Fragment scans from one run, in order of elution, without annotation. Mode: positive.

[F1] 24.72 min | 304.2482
strong (>30%): 69.070 111.117
medium (5-30%): 53.003 55.055
weak (<5%): 57.070 83.086 91.054

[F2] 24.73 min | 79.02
strong (>30%): 63.998 79.021
medium (5-30%): 61.011 62.019
weak (<5%): 62.990

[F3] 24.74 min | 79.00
strong (>30%): 63.998
medium (5-30%): 61.011 62.019
weak (<5%): 62.990

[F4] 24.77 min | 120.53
strong (>30%): 63.998 79.021
medium (5-30%): 61.011 80.025
weak (<5%): 56.965 62.019 62.990 86.004 95.009

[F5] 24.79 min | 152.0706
strong (>30%): 79.054 107.049 110.060 152.071
medium (5-30%): 53.039 56.965 65.039 81.034 89.039 92.050 106.065 109.028 111.044 115.964 134.060 135.044
weak (<5%): 82.065 95.049

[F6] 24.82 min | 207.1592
strong (>30%): 57.070 89.060
medium (5-30%): 53.003 55.055 83.086 101.096 107.070 133.086
weak (<5%): 59.049 151.096

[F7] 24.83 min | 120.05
strong (>30%): 63.998 79.021
medium (5-30%): 61.011
weak (<5%): 62.019 62.990

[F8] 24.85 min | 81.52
strong (>30%): 65.994
medium (5-30%): 63.007 64.014
weak (<5%): 64.986

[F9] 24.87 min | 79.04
strong (>30%): 63.998
medium (5-30%): 61.011 62.019
weak (<5%): 62.990

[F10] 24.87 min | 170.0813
strong (>30%): 69.070 79.054 95.013 107.049 135.044 152.071
medium (5-30%): 53.039 55.055 55.935 57.070 73.065 93.057 96.068 106.065 111.117 129.127 134.060 146.962

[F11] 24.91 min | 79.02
strong (>30%): 63.998 79.021
medium (5-30%): 61.011 62.019
weak (<5%): 62.990

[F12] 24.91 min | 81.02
strong (>30%): 65.994 81.017
medium (5-30%): 63.007 64.014
weak (<5%): 64.986

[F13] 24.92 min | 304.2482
strong (>30%): 69.070 111.117
medium (5-30%): 53.003 55.055
weak (<5%): 91.054

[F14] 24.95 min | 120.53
strong (>30%): 63.998 79.021
medium (5-30%): 61.011 80.025
weak (<5%): 56.965 62.019 62.990 86.004 95.009

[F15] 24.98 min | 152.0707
strong (>30%): 65.039 79.054 107.049 110.060 135.044 152.071
medium (5-30%): 53.039 56.965 81.034 89.039 92.049 95.049 106.065 109.028 111.044 115.964 123.044 134.060

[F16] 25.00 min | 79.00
strong (>30%): 63.998
medium (5-30%): 61.011 62.019
weak (<5%): 62.990

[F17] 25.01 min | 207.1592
strong (>30%): 57.070 89.060
medium (5-30%): 53.002 55.055 83.085 101.096 107.070 133.086
weak (<5%): 151.097

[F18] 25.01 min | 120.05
strong (>30%): 63.998 79.021
medium (5-30%): 61.011
weak (<5%): 62.019 62.990

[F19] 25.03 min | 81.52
strong (>30%): 65.994
medium (5-30%): 63.007 64.014
weak (<5%): 64.986

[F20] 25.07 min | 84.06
strong (>30%): 53.003 56.050
weak (<5%): 53.998 55.055 59.049

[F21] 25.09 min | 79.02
strong (>30%): 63.998 79.021
medium (5-30%): 61.011 62.019
weak (<5%): 62.990

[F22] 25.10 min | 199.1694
strong (>30%): 69.070 111.117
medium (5-30%): 53.003 55.055
weak (<5%): 57.070 67.054 71.049 83.086

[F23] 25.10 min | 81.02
strong (>30%): 65.994 81.017
medium (5-30%): 63.007 64.014
weak (<5%): 64.986

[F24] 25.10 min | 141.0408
strong (>30%): 56.965 62.990 63.998
medium (5-30%): 74.975 79.021 86.004 95.009 95.060 98.984
weak (<5%): 81.017 96.068 100.076 113.043

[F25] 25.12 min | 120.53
strong (>30%): 63.998 79.021
medium (5-30%): 61.011 80.025
weak (<5%): 56.965 62.019 62.990 80.021 86.004 95.009

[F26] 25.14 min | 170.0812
strong (>30%): 55.935 69.070 79.054 95.013 107.049 152.071
medium (5-30%): 53.039 55.055 73.065 93.057 95.060 96.068 106.065 111.117 129.127 134.060 135.044 146.961

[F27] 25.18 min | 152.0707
strong (>30%): 79.054 107.049 110.060 135.044 152.071
medium (5-30%): 53.039 56.965 65.039 81.034 89.039 92.049 95.049 106.065 109.028 111.044 115.964 133.975 134.060

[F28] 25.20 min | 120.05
strong (>30%): 63.998 79.021
medium (5-30%): 61.011
weak (<5%): 62.019 62.990

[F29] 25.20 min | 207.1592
strong (>30%): 57.070 89.060
medium (5-30%): 53.003 55.055 83.086 101.096 107.070 133.086
weak (<5%): 53.039 73.065

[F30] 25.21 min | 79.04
strong (>30%): 63.998
medium (5-30%): 61.011 62.019
weak (<5%): 62.990

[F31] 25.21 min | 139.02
strong (>30%): 56.965 79.021
medium (5-30%): 61.011 61.040 63.998
weak (<5%): 55.055 62.990

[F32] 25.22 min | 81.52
strong (>30%): 65.994
medium (5-30%): 63.007 64.014
weak (<5%): 64.986

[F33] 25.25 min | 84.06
strong (>30%): 53.003 56.050
weak (<5%): 53.998 55.055 59.049 67.054

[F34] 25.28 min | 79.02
strong (>30%): 63.998 79.021
medium (5-30%): 61.011 62.019
weak (<5%): 62.990

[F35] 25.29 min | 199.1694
strong (>30%): 69.070
medium (5-30%): 53.003 55.055 111.117
weak (<5%): 71.049 83.086 97.008

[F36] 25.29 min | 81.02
strong (>30%): 65.994 81.017
medium (5-30%): 63.007 64.015
weak (<5%): 64.986

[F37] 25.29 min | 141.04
strong (>30%): 56.965 62.990 63.998
medium (5-30%): 74.975 79.021 86.004 95.009 95.061 98.984
weak (<5%): 81.017 95.086 100.076 113.043

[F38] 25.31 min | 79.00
strong (>30%): 63.998
medium (5-30%): 61.011 62.019
weak (<5%): 62.990

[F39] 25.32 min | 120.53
strong (>30%): 63.998 79.021
medium (5-30%): 61.011 80.025
weak (<5%): 56.965 62.019 62.990 80.021 86.004 95.009

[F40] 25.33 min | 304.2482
strong (>30%): 69.070 111.117
medium (5-30%): 53.003 55.055
weak (<5%): 91.054

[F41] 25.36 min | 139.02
strong (>30%): 56.965 63.998 79.021
medium (5-30%): 61.011 61.040
weak (<5%): 55.055 62.019 62.990 83.049

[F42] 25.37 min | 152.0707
strong (>30%): 65.039 79.054 107.049 110.060 135.044 152.071
medium (5-30%): 53.039 56.965 81.034 89.039 92.050 106.065 109.029 111.044 115.964 123.044 134.060
weak (<5%): 82.065

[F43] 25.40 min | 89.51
strong (>30%): 72.044 72.081
medium (5-30%): 56.967 69.962

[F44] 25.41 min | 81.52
strong (>30%): 65.994
medium (5-30%): 63.007 64.014
weak (<5%): 64.986

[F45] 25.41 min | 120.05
strong (>30%): 63.998 79.021
medium (5-30%): 61.011
weak (<5%): 62.019 62.990

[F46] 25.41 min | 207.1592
strong (>30%): 57.070 89.060
medium (5-30%): 53.003 55.055 73.065 83.085 101.096 107.070 133.086
weak (<5%): 130.086 151.096

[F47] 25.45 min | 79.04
strong (>30%): 63.998
medium (5-30%): 61.011 62.019
weak (<5%): 62.990

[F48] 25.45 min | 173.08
strong (>30%): 173.079
medium (5-30%): 53.969 55.055 55.935 59.966 67.054 86.096 90.977 98.984 103.086 136.053 136.961 139.050

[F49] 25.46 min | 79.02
strong (>30%): 63.998 79.021
medium (5-30%): 61.011 62.019
weak (<5%): 62.990

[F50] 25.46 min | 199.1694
strong (>30%): 69.070 111.117
medium (5-30%): 53.003 55.055
weak (<5%): 57.070 67.054 71.049 83.086 97.008

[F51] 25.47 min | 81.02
strong (>30%): 65.994 81.017
medium (5-30%): 63.007 64.015
weak (<5%): 64.986

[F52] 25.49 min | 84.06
strong (>30%): 53.003 56.050
medium (5-30%): 53.998
weak (<5%): 55.055 67.054

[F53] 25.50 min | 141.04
strong (>30%): 56.965 62.990 63.998
medium (5-30%): 74.975 79.021 86.004 95.009 95.060 98.984
weak (<5%): 67.054 81.017 95.085 100.076 113.043

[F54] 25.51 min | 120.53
strong (>30%): 63.998 79.021
medium (5-30%): 56.965 61.011
weak (<5%): 62.019 62.990 80.021 80.025 86.003 95.009

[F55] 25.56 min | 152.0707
strong (>30%): 65.039 79.054 107.049 110.060 152.071
medium (5-30%): 53.039 56.965 81.034 89.039 92.049 106.065 109.028 111.044 115.964 116.972 133.975 134.060 135.044

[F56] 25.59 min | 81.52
strong (>30%): 65.994
medium (5-30%): 63.007 64.014
weak (<5%): 64.986

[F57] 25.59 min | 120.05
strong (>30%): 63.998 79.021
medium (5-30%): 61.011
weak (<5%): 62.019 62.990

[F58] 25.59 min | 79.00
strong (>30%): 63.998
medium (5-30%): 61.011 62.019
weak (<5%): 62.990

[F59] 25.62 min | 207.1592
strong (>30%): 57.070 89.060
medium (5-30%): 53.002 55.055 83.086 101.096 107.070 133.086
weak (<5%): 73.065 130.086

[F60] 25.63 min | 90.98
strong (>30%): 56.965 65.039
weak (<5%): 55.055 63.023

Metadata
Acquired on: Q Exactive
Sample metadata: material: metabolite standard mixture 3 (sugars, organic acids, phosphates, nucleotides); run type: standard; method: MS/MS fragmentation, positive mode
Project: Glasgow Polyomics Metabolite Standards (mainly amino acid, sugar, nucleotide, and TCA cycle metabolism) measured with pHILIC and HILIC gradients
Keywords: Metabolite Standards, Reference Compounds, Amino acids, Sugars, TCA cycle intermediates, pHILIC
Accession: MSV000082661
